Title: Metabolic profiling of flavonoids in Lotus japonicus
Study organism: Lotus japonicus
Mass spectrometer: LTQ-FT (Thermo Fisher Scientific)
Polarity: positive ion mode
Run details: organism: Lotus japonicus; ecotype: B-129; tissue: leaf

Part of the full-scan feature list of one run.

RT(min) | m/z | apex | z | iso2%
40.34 | 659.0918 | 2.1e4 | 1 | -
40.34 | 453.1729 | 1.9e4 | 1 | -
40.34 | 756.3643 | 1.5e4 | 1 | -
40.34 | 448.2176 | 1.5e4 | 1 | -
40.34 | 304.6408 | 1.1e4 | 2 | -
40.34 | 1042.6680 | 1.1e4 | - | -
40.34 | 977.7506 | 8.7e3 | - | -
40.34 | 665.1088 | 8.0e3 | - | -
40.36 | 406.0219 | 9.2e3 | - | -
40.36 | 764.3120 | 8.8e3 | - | -
40.37 | 729.2747 | 1.0e4 | - | -
40.39 | 628.2232 | 2.6e4 | 1 | -
40.39 | 1042.7328 | 1.2e4 | - | -
40.39 | 769.2672 | 9.2e3 | 1 | -
40.41 | 1042.8678 | 1.3e4 | - | -
40.41 | 633.1785 | 1.1e4 | 1 | -
40.41 | 855.2907 | 8.4e3 | - | -
40.43 | 308.0005 | 2.3e4 | - | -
40.44 | 249.2058 | 1.9e4 | - | -
40.44 | 1116.9278 | 1.4e4 | - | -
40.44 | 808.2650 | 8.6e3 | - | -
40.44 | 1202.9219 | 8.0e3 | - | -
40.46 | 309.9975 | 2.0e4 | - | -
40.46 | 366.1757 | 1.1e4 | 1 | -
40.46 | 813.2205 | 1.0e4 | - | -
40.46 | 371.1311 | 1.0e4 | - | -
40.47 | 920.0591 | 1.2e4 | - | -
40.47 | 1117.0707 | 1.0e4 | - | -
40.49 | 1116.9981 | 1.1e4 | - | -
40.49 | 665.1708 | 1.0e4 | 1 | -
40.49 | 1189.4895 | 7.5e3 | - | -
40.51 | 449.1075 | 1.0e4 | - | -
40.51 | 1042.5336 | 8.7e3 | - | -
40.52 | 977.5628 | 9.7e3 | - | -
40.54 | 1042.8007 | 1.3e4 | - | -
40.54 | 977.6889 | 7.5e3 | - | -
40.56 | 699.2279 | 1.4e4 | 1 | -
40.56 | 977.3754 | 9.2e3 | - | -
40.56 | 1045.3140 | 8.5e3 | 1 | -
40.57 | 919.9422 | 8.0e3 | - | -
40.59 | 249.2058 | 1.7e4 | - | -
40.59 | 314.0048 | 1.4e4 | - | -
40.59 | 1042.8672 | 8.0e3 | - | -
40.61 | 479.0319 | 2.6e4 | 1 | 81
40.61 | 679.2379 | 7.6e3 | 1 | -
40.64 | 648.0084 | 1.1e4 | - | -
40.69 | 1259.3644 | 9.1e3 | 1 | 31
40.69 | 314.0057 | 8.2e3 | - | -
40.71 | 405.2078 | 9.5e3 | 2 | -
40.73 | 1042.6673 | 7.5e3 | - | -
40.76 | 249.2058 | 1.8e4 | - | -
40.77 | 887.2231 | 1.5e4 | 1 | -
40.79 | 665.2813 | 2.5e4 | 1 | -
40.79 | 309.9974 | 2.1e4 | 1 | -
40.79 | 690.6146 | 8.4e3 | 2 | -
40.81 | 235.1803 | 2.7e4 | 1 | -
40.83 | 690.8656 | 1.2e4 | 2 | -
40.83 | 808.2650 | 9.0e3 | 1 | -
40.86 | 715.3376 | 1.2e4 | - | -
40.86 | 491.2096 | 1.1e4 | 1 | -
40.86 | 813.2202 | 9.2e3 | - | -
40.89 | 311.9945 | 8.4e3 | - | -
40.91 | 486.2542 | 2.0e4 | - | -
40.93 | 309.9974 | 2.0e4 | - | -
40.94 | 699.2280 | 1.0e4 | 1 | -
40.94 | 1023.3326 | 9.6e3 | 1 | -
40.94 | 304.6417 | 7.7e3 | - | -
40.97 | 943.5248 | 1.4e4 | 1 | -
40.97 | 787.2071 | 9.4e3 | 1 | -
40.97 | 726.2966 | 9.3e3 | 1 | -
40.99 | 249.2058 | 1.7e4 | - | -
40.99 | 731.2517 | 8.2e3 | 1 | -
41.01 | 235.1802 | 2.5e4 | - | -
41.01 | 1289.6113 | 1.2e4 | 1 | 27
41.04 | 694.3554 | 8.8e3 | 1 | -
41.04 | 1105.5778 | 7.6e3 | 1 | 35
41.11 | 235.1803 | 2.3e4 | - | -
41.11 | 748.3228 | 1.2e4 | - | -
41.11 | 545.3294 | 7.9e3 | - | -
41.13 | 665.2814 | 1.4e4 | 1 | 33
41.16 | 308.0005 | 2.0e4 | - | -
41.20 | 409.2157 | 1.1e4 | 2 | -
41.20 | 598.1319 | 8.2e3 | - | -
41.23 | 848.2965 | 1.6e4 | 1 | -
41.26 | 853.2520 | 9.6e3 | 1 | -
41.28 | 476.2489 | 1.4e4 | 1 | -
41.35 | 573.1264 | 1.1e4 | 1 | -
41.35 | 1070.0148 | 8.4e3 | 2 | -
41.36 | 814.9871 | 1.8e4 | - | -
41.36 | 343.1750 | 1.1e4 | - | -
41.36 | 1054.4326 | 1.0e4 | 1 | -
41.36 | 268.1172 | 9.4e3 | 2 | -
41.36 | 563.1711 | 9.3e3 | 1 | -
41.36 | 1059.3888 | 7.7e3 | 1 | -
41.38 | 649.2674 | 1.5e4 | 1 | -
41.38 | 581.1205 | 1.3e4 | 1 | 68
41.38 | 644.3122 | 1.1e4 | 1 | -
41.38 | 557.1539 | 1.1e4 | 1 | -
41.38 | 1007.3377 | 9.6e3 | 1 | -
41.38 | 259.6037 | 8.8e3 | 2 | -
